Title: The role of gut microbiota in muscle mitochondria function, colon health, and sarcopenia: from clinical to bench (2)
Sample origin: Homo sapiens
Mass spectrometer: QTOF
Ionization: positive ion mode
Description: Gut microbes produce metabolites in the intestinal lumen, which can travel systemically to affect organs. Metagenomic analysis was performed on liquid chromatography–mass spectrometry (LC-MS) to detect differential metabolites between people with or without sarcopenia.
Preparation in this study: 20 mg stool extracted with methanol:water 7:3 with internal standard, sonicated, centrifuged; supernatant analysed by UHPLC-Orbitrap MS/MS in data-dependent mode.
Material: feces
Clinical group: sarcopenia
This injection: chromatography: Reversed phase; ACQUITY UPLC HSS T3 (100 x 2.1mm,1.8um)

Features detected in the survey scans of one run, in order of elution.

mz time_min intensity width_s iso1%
770.925 4.46 3.4e2 2 -
428.315 4.46 8.6e2 4 -
557.830 4.46 3.0e2 2 -
350.259 4.47 4.6e2 3 -
784.950 4.48 1.4e3 4 65
782.472 4.48 1.3e3 4 89
472.293 4.48 8.5e2 2 -
162.087 4.48 7.9e2 4 -
134.091 4.48 7.4e2 3 -
135.098 4.48 6.6e2 3 -
146.092 4.48 3.9e2 2 -
282.211 4.48 3.7e2 2 -
282.138 4.49 1.4e3 4 -
163.093 4.49 8.7e2 4 -
495.280 4.49 8.1e2 2 -
414.336 4.49 4.3e2 2 -
133.084 4.49 4.2e2 3 -
147.098 4.49 3.2e2 2 -
258.129 4.50 4.1e2 2 -
306.264 4.51 6.9e2 3 -
146.060 4.51 3.6e2 3 -
804.485 4.51 1.2e3 4 75
107.967 4.51 4.1e2 18 -
319.157 4.51 3.3e2 4 -
806.964 4.52 8.7e2 4 76
361.172 4.52 6.5e2 3 -
543.988 4.52 3.6e2 2 -
182.081 4.53 5.5e2 2 -
339.182 4.53 3.8e2 11 -
365.192 4.54 4.0e2 10 -
251.126 4.55 6.4e2 12 -
828.976 4.55 5.6e2 4 87
338.967 4.55 4.5e2 9 -
826.500 4.56 5.8e2 5 89
337.162 4.56 5.5e2 18 -
123.081 4.56 4.1e2 3 -
267.120 4.56 3.9e2 5 -
179.106 4.56 3.9e2 6 -
367.209 4.56 5.9e2 12 -
488.264 4.56 4.8e2 3 -
309.167 4.56 4.5e2 10 -
113.060 4.56 4.0e2 11 -
197.153 4.56 3.7e2 11 -
99.044 4.56 3.6e2 11 -
127.075 4.56 3.5e2 5 -
85.065 4.56 3.2e2 7 -
351.189 4.56 3.2e2 2 -
193.122 4.56 3.1e2 11 -
211.133 4.57 6.7e2 11 -
408.165 4.57 5.1e2 2 -
133.065 4.57 4.7e2 2 -
413.119 4.57 4.5e2 2 -
311.147 4.57 3.7e2 3 -
95.049 4.57 3.3e2 11 -
79.055 4.57 2.7e2 5 -
355.173 4.57 2.7e2 2 -
226.144 4.58 5.5e2 4 -
312.181 4.58 5.4e2 2 -
848.512 4.58 4.4e2 7 78
850.990 4.58 3.6e2 2 106
196.097 4.59 5.4e2 5 -
325.199 4.59 4.8e2 8 -
237.185 4.60 1.3e3 3 -
277.143 4.60 1.1e3 5 -
235.027 4.60 9.3e2 2 -
292.227 4.60 9.2e2 3 -
323.194 4.60 8.7e2 3 -
333.109 4.60 5.3e2 4 -
95.085 4.60 5.1e2 10 -
332.996 4.60 4.8e2 3 -
184.097 4.60 4.5e2 6 -
168.102 4.60 4.0e2 2 -
155.975 4.60 3.9e2 7 -
724.459 4.60 3.6e2 2 -
319.165 4.61 1.4e3 3 -
216.033 4.61 1.1e3 3 -
175.006 4.61 9.3e2 3 -
333.041 4.61 6.9e2 2 -
345.178 4.61 6.3e2 5 -
337.132 4.61 4.1e2 2 -
196.997 4.61 3.2e2 2 -
107.049 4.61 2.6e2 2 -
295.153 4.61 1.4e3 6 -
151.096 4.61 1.0e3 4 -
257.010 4.61 8.8e2 4 -
149.060 4.61 7.7e2 3 -
224.186 4.61 7.4e2 4 -
147.081 4.61 7.3e2 3 -
341.148 4.61 5.5e2 2 -
133.086 4.61 4.9e2 4 -
245.115 4.62 5.6e2 5 -
303.170 4.62 4.2e2 5 -
199.133 4.62 3.6e2 12 -
420.227 4.63 1.3e3 4 -
269.136 4.63 5.2e2 6 -
414.336 4.64 5.2e2 3 -
267.158 4.65 4.4e2 12 -
237.110 4.65 4.2e2 10 -
383.167 4.65 4.0e2 2 -
251.163 4.65 3.3e2 3 -
123.081 4.65 3.3e2 3 -
307.152 4.66 4.5e2 26 -
127.076 4.66 3.6e2 3 -
83.086 4.66 3.3e2 5 -
311.145 4.66 2.7e2 2 -
269.175 4.66 2.4e2 6 -
197.117 4.66 4.9e2 10 -
255.159 4.66 4.7e2 12 -
222.111 4.66 3.9e2 2 -
126.091 4.66 3.8e2 3 -
339.177 4.66 3.3e2 2 -
363.178 4.66 3.2e2 3 -
175.028 4.67 3.2e2 19 -
249.147 4.67 3.0e2 3 -
240.987 4.67 2.6e2 2 -
408.165 4.68 8.8e2 2 -
155.047 4.68 8.7e2 2 -
332.206 4.68 3.8e2 14 -
127.015 4.69 5.5e2 2 -
326.211 4.69 4.3e2 2 -
639.308 4.70 3.5e2 4 -
259.939 4.70 2.9e2 3 -
615.313 4.72 8.5e2 5 -
317.151 4.72 6.5e2 4 -
267.121 4.73 6.5e2 4 -
341.147 4.74 4.2e2 2 -
319.165 4.75 8.0e2 7 -
647.338 4.77 3.3e2 4 -
353.206 4.79 6.3e2 2 -
458.363 4.79 3.3e2 2 -
627.363 4.80 5.1e2 7 -
359.130 4.81 4.6e2 3 -
327.168 4.81 3.6e2 2 -
180.101 4.81 8.9e2 4 -
305.184 4.81 6.8e2 4 -
624.345 4.81 3.0e2 3 -
414.336 4.85 4.2e2 2 -
223.132 4.87 3.4e2 12 -
463.286 4.87 2.6e2 3 -
258.144 4.88 4.1e2 3 -
322.105 4.88 3.9e2 2 -
389.203 4.89 8.2e2 3 -
381.188 4.89 2.4e2 4 -
197.117 4.90 3.1e2 13 -
281.136 4.91 3.4e2 20 -
199.133 4.91 3.8e2 25 -
333.181 4.93 1.0e3 3 -
387.189 4.93 5.4e2 2 -
353.207 4.93 3.4e2 2 -
239.126 4.93 3.0e2 10 -
100.077 4.93 2.5e2 4 -
269.137 4.94 4.3e2 6 -
277.141 4.95 3.5e2 26 -
99.044 4.95 4.3e2 21 -
428.315 4.96 1.4e3 3 34
104.993 4.96 8.8e2 87 -
357.179 4.96 5.7e2 3 -
253.180 4.97 3.3e2 18 -
307.152 4.97 3.3e2 16 -
416.352 4.99 2.9e2 2 -
259.940 4.99 2.9e2 4 -
113.060 5.00 5.3e2 47 -
195.138 5.00 9.2e2 21 -
255.159 5.00 4.6e2 50 -
364.176 5.01 8.6e2 3 -
137.060 5.01 5.3e2 2 -
251.125 5.01 5.0e2 45 -
141.090 5.01 2.9e2 2 -
95.049 5.03 3.6e2 18 -
198.149 5.04 5.3e2 3 -
381.187 5.04 3.5e2 20 -
223.132 5.04 3.1e2 4 -
291.157 5.04 2.7e2 4 -
337.162 5.05 4.0e2 39 -
127.076 5.05 4.2e2 19 -
137.096 5.05 3.3e2 3 -
213.148 5.06 7.2e2 43 -
235.131 5.06 7.0e2 48 -
193.122 5.06 4.1e2 19 -
267.121 5.06 3.7e2 4 -
85.065 5.06 3.1e2 3 -
293.172 5.06 3.0e2 3 -
272.185 5.07 5.9e2 3 -
211.133 5.07 4.9e2 46 -
293.136 5.07 3.5e2 25 -
309.205 5.08 9.4e2 52 -
265.141 5.08 6.3e2 41 -
291.195 5.08 3.4e2 12 -
332.206 5.08 3.3e2 11 -
307.189 5.09 6.2e2 16 -
363.177 5.09 4.3e2 35 -
349.198 5.10 7.0e2 83 -
225.148 5.10 6.9e2 20 -
81.033 5.10 2.5e2 2 -
297.168 5.10 4.8e2 35 -
175.028 5.10 3.5e2 11 -
353.206 5.11 1.3e3 3 -
370.165 5.13 7.0e2 4 -
487.205 5.13 3.8e2 2 -
242.129 5.14 8.0e2 3 -
173.961 5.14 3.4e2 6 -
98.070 5.15 1.3e3 3 -
635.164 5.15 1.3e3 3 -
114.064 5.15 1.1e3 4 -
345.051 5.15 8.9e2 3 -
146.071 5.15 6.0e2 3 -
328.073 5.15 2.5e2 2 -
102.969 5.16 4.0e2 34 -
193.973 5.16 2.9e2 6 -
259.939 5.17 2.7e2 5 -
339.178 5.18 4.6e2 40 -
529.889 5.18 2.7e2 6 -
321.168 5.19 4.5e2 23 -
242.175 5.19 2.9e2 3 -
563.354 5.20 3.0e2 20 -
267.157 5.20 6.8e2 23 -
728.395 5.20 6.6e2 3 -
99.044 5.20 3.2e2 7 -
433.196 5.21 4.0e2 4 -
269.137 5.21 3.4e2 4 -
279.122 5.22 5.4e2 4 -
487.204 5.22 4.8e2 3 -
465.222 5.22 4.5e2 2 -
291.157 5.22 2.6e2 2 -
221.115 5.24 3.3e2 10 -
251.163 5.25 6.4e2 42 -
492.211 5.25 3.5e2 2 -
325.200 5.25 1.3e3 4 -
289.180 5.25 8.0e2 4 -
342.227 5.25 5.6e2 76 -
416.351 5.26 8.0e2 9 -
365.193 5.26 7.3e2 34 -
95.049 5.26 4.1e2 6 -
253.181 5.26 2.7e2 5 -
91.055 5.26 2.7e2 4 -
307.189 5.27 8.9e2 19 -
309.167 5.27 4.0e2 41 -
409.182 5.28 4.8e2 2 -
211.169 5.29 5.7e2 37 -
307.152 5.29 3.2e2 13 -
291.195 5.29 3.1e2 8 -
309.087 5.30 3.8e2 2 -
80.948 5.30 2.7e2 2 -
277.141 5.30 3.1e2 11 -
321.179 5.31 1.3e3 4 -
81.070 5.31 5.6e2 58 -
396.326 5.31 4.0e2 2 -
210.113 5.32 1.2e3 2 -
335.196 5.32 9.0e2 3 -
397.183 5.32 7.2e2 5 -
389.203 5.32 4.5e2 3 -
291.157 5.32 3.2e2 4 -
222.147 5.33 5.8e2 11 -
247.169 5.33 2.4e2 4 -
127.075 5.35 4.0e2 17 -
269.174 5.35 3.2e2 14 -
200.164 5.35 1.0e3 11 -
95.085 5.37 4.7e2 52 -
202.216 5.37 3.3e2 2 -
430.188 5.38 1.2e3 3 -
345.167 5.39 8.9e2 7 -
193.121 5.39 4.6e2 18 -
95.049 5.39 3.3e2 9 -
216.195 5.40 1.0e3 3 -
159.992 5.40 3.1e2 13 -
367.209 5.41 9.4e2 5 -
360.237 5.41 6.8e2 40 -
321.168 5.41 4.3e2 26 -
241.179 5.41 2.9e2 6 -
175.028 5.42 2.9e2 6 -
549.342 5.43 2.6e2 3 -
472.341 5.45 1.4e3 3 27
323.184 5.45 1.2e3 18 -
305.173 5.45 7.5e2 15 -
379.149 5.45 8.2e2 3 -
478.298 5.46 1.4e3 3 33
102.969 5.46 3.1e2 4 -
347.160 5.48 3.4e2 2 -
418.212 5.49 1.3e3 5 28
80.948 5.49 3.2e2 7 -
259.939 5.49 2.9e2 5 -
334.295 5.49 7.7e2 3 -
411.198 5.49 6.7e2 4 -
259.122 5.49 5.3e2 2 -
181.108 5.51 4.2e2 3 -
327.169 5.51 4.0e2 3 -
389.215 5.51 3.8e2 4 -
323.194 5.52 1.1e3 2 -
329.184 5.52 1.0e3 3 -
430.331 5.52 9.3e2 5 41
99.980 5.54 4.3e2 10 -
363.177 5.54 2.7e2 10 -
457.221 5.55 4.0e2 2 -
593.330 5.55 2.9e2 5 -
339.178 5.55 2.5e2 5 -
475.232 5.56 8.0e2 3 -
249.146 5.57 6.4e2 56 -
239.164 5.57 6.0e2 50 -
383.203 5.57 4.1e2 36 -
251.125 5.57 3.9e2 4 -
497.213 5.57 2.8e2 2 -
247.169 5.58 2.7e2 3 -
211.133 5.59 5.4e2 8 -
241.105 5.59 5.1e2 4 -
297.167 5.59 2.3e2 4 -
127.076 5.59 3.7e2 33 -
720.350 5.60 1.2e3 4 35
307.189 5.60 7.4e2 33 -
279.157 5.60 5.8e2 77 -
241.179 5.60 3.2e2 7 -
337.211 5.61 4.0e2 2 -
82.998 5.61 3.2e2 11 -
309.167 5.61 2.8e2 3 -
418.212 5.63 1.3e3 4 -
93.057 5.63 5.0e2 3 -
259.940 5.63 2.8e2 4 -
130.024 5.64 1.2e3 4 -
111.000 5.64 9.1e2 3 -
251.013 5.64 5.4e2 3 -
369.224 5.64 4.8e2 2 -
102.969 5.64 2.9e2 5 -
335.219 5.64 3.1e2 3 -
427.266 5.65 7.9e2 6 -
311.221 5.65 3.7e2 2 -
225.184 5.67 3.7e2 6 -
261.101 5.69 3.4e2 9 -
831.650 5.70 1.1e3 2 64
397.211 5.70 3.2e2 2 -
379.295 5.72 2.9e2 5 -
517.235 5.73 6.6e2 3 -
130.065 5.73 3.2e2 4 -
277.143 5.74 7.1e2 3 -
204.098 5.74 1.3e3 3 -
205.106 5.74 7.2e2 4 -
220.094 5.74 5.8e2 3 -
237.148 5.74 2.4e2 3 -
459.237 5.75 7.0e2 3 -
335.159 5.75 4.5e2 3 -
187.064 5.77 3.9e2 23 -
420.228 5.77 3.4e2 4 -
295.151 5.77 3.2e2 14 -
261.101 5.78 3.6e2 22 -
227.164 5.79 8.5e2 36 -
198.186 5.79 3.2e2 2 -
265.141 5.80 3.3e2 21 -
225.149 5.80 3.1e2 9 -
529.889 5.81 3.8e2 24 -
526.430 5.81 2.5e2 3 -
496.309 5.82 4.4e2 2 -
80.948 5.83 2.5e2 3 -
240.987 5.84 4.5e2 66 -
95.085 5.84 4.1e2 22 -
193.121 5.85 3.3e2 2 -
209.154 5.86 8.6e2 52 -
459.237 5.86 6.2e2 2 -
339.178 5.86 2.8e2 3 -
348.274 5.87 6.4e2 3 -
300.217 5.87 5.3e2 51 -
305.172 5.88 8.0e2 35 -
336.237 5.88 3.1e2 13 -
457.221 5.89 6.9e2 3 -
378.248 5.89 4.2e2 56 -
311.221 5.89 3.5e2 13 -
309.167 5.89 2.9e2 10 -
443.242 5.90 7.3e2 3 -
237.148 5.90 3.6e2 5 -
425.232 5.91 8.0e2 3 -
225.185 5.91 4.9e2 23 -
247.169 5.91 3.7e2 14 -
331.165 5.92 5.9e2 3 -
213.148 5.92 5.2e2 20 -
383.203 5.93 3.7e2 22 -
339.178 5.94 2.8e2 3 -
281.174 5.94 5.5e2 69 -
207.158 5.94 2.9e2 5 -
483.235 5.95 6.9e2 5 -
536.284 5.95 3.9e2 2 -
611.342 5.95 3.8e2 2 -
593.330 5.95 3.6e2 10 -
423.216 5.96 1.1e3 3 -
557.212 5.96 5.9e2 2 -
504.332 5.96 3.7e2 2 -
414.336 5.97 8.8e2 4 -
596.350 5.97 6.5e2 11 -
267.196 5.98 9.9e2 5 -
321.168 5.98 3.4e2 15 -
249.185 5.99 9.9e2 3 -
255.113 5.99 8.5e2 6 -
253.180 5.99 4.2e2 17 -
207.137 5.99 3.2e2 13 -
285.206 5.99 4.9e2 4 -
265.179 6.00 1.1e3 52 -
99.980 6.00 2.8e2 5 -
214.180 6.01 5.4e2 6 -
225.149 6.01 2.7e2 2 -
186.119 6.02 4.2e2 27 -
397.228 6.03 9.9e2 3 -
283.190 6.03 6.7e2 24 -
341.193 6.03 4.3e2 31 -
269.105 6.04 5.2e2 3 -
